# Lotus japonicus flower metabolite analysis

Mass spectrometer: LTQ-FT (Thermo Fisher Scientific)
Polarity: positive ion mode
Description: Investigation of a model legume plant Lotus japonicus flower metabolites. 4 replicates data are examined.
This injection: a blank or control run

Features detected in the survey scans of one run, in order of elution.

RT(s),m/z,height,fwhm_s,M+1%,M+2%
1628,301.206,1.4e4,3,-,-
1634,271.187,2.0e4,3,-,-
1641,240.182,8.6e4,3,-,-
1641,306.264,6.5e3,3,-,-
1649,241.183,1.5e4,3,-,-
1650,250.210,1.4e4,2,-,-
1651,266.228,6.5e3,85,-,-
1652,207.159,9.3e3,102,-,-
1653,392.288,4.7e3,8,-,-
1654,239.149,2.2e4,2,-,-
1654,301.205,1.5e4,2,-,-
1654,280.248,5.7e3,20,-,-
1657,417.289,2.7e4,11,-,-
1658,388.254,3.5e5,12,17,-
1658,416.286,1.5e5,11,-,-
1658,371.228,2.3e4,11,15,-
1659,393.210,9.8e3,8,-,-
1661,240.180,7.3e4,2,-,-
1670,271.190,2.3e4,3,-,-
1674,240.179,7.9e4,3,-,-
1674,301.205,1.6e4,4,-,-
1674,324.208,4.7e3,3,-,-
1679,256.175,7.4e4,3,-,-
1682,306.264,6.5e3,7,-,-
1682,283.175,4.6e3,18,-,-
1683,250.209,1.2e4,3,-,-
1683,266.228,6.6e3,21,-,-
1684,256.177,8.2e4,3,-,-
1686,224.186,1.9e4,40,-,-
1686,253.220,7.2e3,36,-,-
1687,239.150,1.6e4,3,-,-
1687,327.200,9.7e3,3,-,-
1688,294.259,1.5e4,243,-,-
1694,240.180,8.1e4,3,-,-
1694,373.262,5.7e3,3,-,-
1694,280.248,5.0e3,3,-,-
1702,301.204,9.2e3,3,-,-
1707,207.158,3.2e4,3,-,-
1707,271.189,2.1e4,3,-,-
1716,285.211,1.5e4,10,-,-
1722,240.181,8.6e4,3,-,-
1722,207.159,8.3e3,49,-,-
1722,266.228,5.8e3,34,-,-
1726,301.205,1.3e4,4,-,-
1733,238.203,1.5e4,3,-,-
1734,329.235,1.0e4,12,-,-
1738,283.175,8.9e3,3,-,-
1740,306.263,6.9e3,3,-,-
1743,295.264,4.4e4,3,-,-
1744,239.150,1.9e4,3,-,-
1746,250.211,1.7e4,3,-,-
1747,280.248,5.9e3,24,-,-
1749,610.185,8.2e3,63,-,-
1753,432.280,1.7e5,12,19,-
1753,460.312,5.6e4,11,22,-
1754,250.209,2.1e4,2,-,-
1754,416.258,1.4e4,2,-,-
1754,415.254,7.1e3,10,-,-
1754,345.230,1.4e4,4,-,-
1756,434.283,6.5e3,3,-,-
1757,240.179,7.6e4,2,-,-
1757,271.187,2.5e4,4,-,-
1759,301.206,8.2e3,3,-,-
1759,389.259,6.0e3,3,-,-
1761,437.346,6.7e3,63,-,-
1762,253.220,1.7e4,2,-,-
1765,283.174,7.1e3,2,-,-
1768,416.285,7.9e3,55,-,-
1770,239.148,1.6e4,3,-,-
1772,389.256,6.8e3,4,-,-
1772,241.182,1.1e4,2,-,-
1773,301.206,1.1e4,3,-,-
1774,280.248,4.9e3,25,-,-
1782,271.188,2.7e4,3,-,-
1782,436.342,2.2e4,761,-,-
1783,345.231,8.7e3,12,-,-
1783,322.295,1.1e4,311,-,-
1784,239.149,1.7e4,3,-,-
1787,294.100,3.0e5,7,-,-
1796,240.179,7.9e4,3,-,-
1799,329.236,6.8e3,50,-,-
1801,239.151,2.2e4,3,-,-
1801,241.185,1.3e4,3,-,-
1805,345.231,1.0e4,3,-,-
1807,295.264,2.4e4,3,-,-
1808,306.262,7.8e3,4,-,-
1814,271.186,2.9e4,3,-,-
1819,250.209,1.4e4,3,-,-
1821,306.263,8.5e3,4,-,-
1822,240.180,7.2e4,3,-,-
1823,239.148,1.5e4,3,-,-
1823,250.210,1.4e4,5,-,-
1837,250.210,1.7e4,3,-,-
1837,476.307,7.1e4,10,22,-
1838,504.338,1.9e4,12,22,-
1839,212.150,4.0e4,3,-,-
1840,239.149,6.2e3,5,-,-
1847,271.187,2.5e4,3,-,-
1849,240.182,8.1e4,4,-,-
1851,306.264,9.7e3,2,-,-
1851,266.228,7.0e3,91,-,-
1854,240.179,8.2e4,3,-,-
1855,301.203,1.6e4,3,-,-
1855,345.231,1.2e4,4,-,-
1856,239.148,1.6e4,3,-,-
1856,294.259,1.6e4,179,-,-
1860,250.208,1.7e4,3,-,-
1861,207.159,9.2e3,118,-,-
1866,285.211,1.6e4,5,-,-
1869,240.182,8.4e4,3,-,-
1871,416.286,7.1e3,37,-,-
1872,239.150,2.0e4,3,-,-
1873,327.200,5.8e3,2,-,-
1880,266.228,6.5e3,29,-,-
1882,329.237,9.8e3,4,-,-
1884,253.220,2.1e4,4,-,-
1887,296.271,5.9e3,2,-,-
1890,238.201,9.6e3,3,-,-
1890,301.206,7.1e3,4,-,-
1895,239.150,1.9e4,3,-,-
1898,271.189,2.9e4,3,-,-
1898,238.201,1.4e4,2,-,-
1898,207.158,3.8e4,3,-,-
1899,306.264,4.9e3,11,-,-
1900,240.182,7.6e4,4,-,-
1903,240.180,8.2e4,3,-,-
1904,224.186,2.2e4,248,-,-
1908,238.203,1.7e4,3,-,-
1910,239.147,1.9e4,3,-,-
1911,283.173,7.0e3,3,-,-
1912,520.333,3.8e4,10,-,-
1912,548.364,9.1e3,11,-,-
1913,239.150,1.9e4,3,-,-
1914,345.231,5.0e3,7,-,-
1915,296.270,7.0e3,4,-,-
1915,301.204,1.2e4,3,-,-
1915,521.337,1.2e4,9,-,-
1921,280.248,6.6e3,54,-,-
1921,306.264,5.2e3,11,-,-
1926,271.188,2.6e4,3,-,-
1930,250.209,2.1e4,3,-,-
1930,239.150,1.8e4,3,-,-
1933,213.017,2.4e4,3,-,-
1934,239.150,2.1e4,4,-,-
1936,240.181,7.2e4,3,-,-
1939,476.306,5.7e3,3,-,-
1939,266.228,6.8e3,87,-,-
1942,329.236,4.7e3,16,-,-
1943,239.150,1.5e4,3,-,-
1943,520.333,4.9e3,7,-,-
1951,284.200,8.7e4,3,-,-
1951,437.346,7.2e3,278,-,-
1956,224.186,1.9e4,12,-,-
1958,256.175,7.6e4,3,-,-
1958,207.159,4.2e4,3,-,-
1958,345.229,1.3e4,2,-,-
1958,301.207,1.1e4,3,-,-
1959,416.285,5.3e3,23,-,-
1966,224.186,1.8e4,21,-,-
1968,238.201,8.8e3,2,-,-
1971,345.231,7.5e3,4,-,-
1975,250.210,1.5e4,3,-,-
1977,207.158,3.3e4,3,-,-
1979,592.390,4.9e3,8,-,-
1980,301.203,9.8e3,2,-,-
1981,296.269,7.4e3,3,-,-
1981,564.359,2.3e4,10,27,-
1986,271.189,2.5e4,3,-,-
1986,301.205,5.0e3,7,-,-
1987,345.230,6.6e3,4,-,-
1989,280.248,7.0e3,40,-,-
1990,416.285,5.1e3,29,-,-
1999,296.270,1.4e4,3,-,-
1999,301.203,1.2e4,2,-,-
2002,306.265,9.5e3,7,-,-
2004,345.232,7.8e3,3,-,-
2005,239.148,2.0e4,3,-,-
2006,224.186,1.9e4,98,-,-
2011,241.185,9.8e3,2,-,-
2014,345.230,8.7e3,5,-,-
2020,250.209,1.6e4,3,-,-
2022,225.187,2.1e4,4,-,-
2028,301.206,1.0e4,3,-,-
2035,306.264,5.7e3,23,-,-
2039,345.230,9.4e3,3,-,-
2040,608.386,1.8e4,11,-,-
2042,609.390,5.4e3,7,-,-
2043,250.210,2.0e4,3,-,-
2044,294.259,1.7e4,168,-,-
2048,296.271,1.5e4,2,-,-
2048,268.240,9.4e3,2,-,-
2049,345.232,1.0e4,3,-,-
2051,296.270,7.4e3,2,-,-
2052,283.173,1.1e4,3,-,-
2055,329.237,9.1e3,8,-,-
2056,345.230,5.4e3,6,-,-
2066,239.148,1.7e4,3,-,-
2069,345.231,6.9e3,6,-,-
2079,239.148,1.3e4,4,-,-
2079,207.159,7.5e3,3,-,-
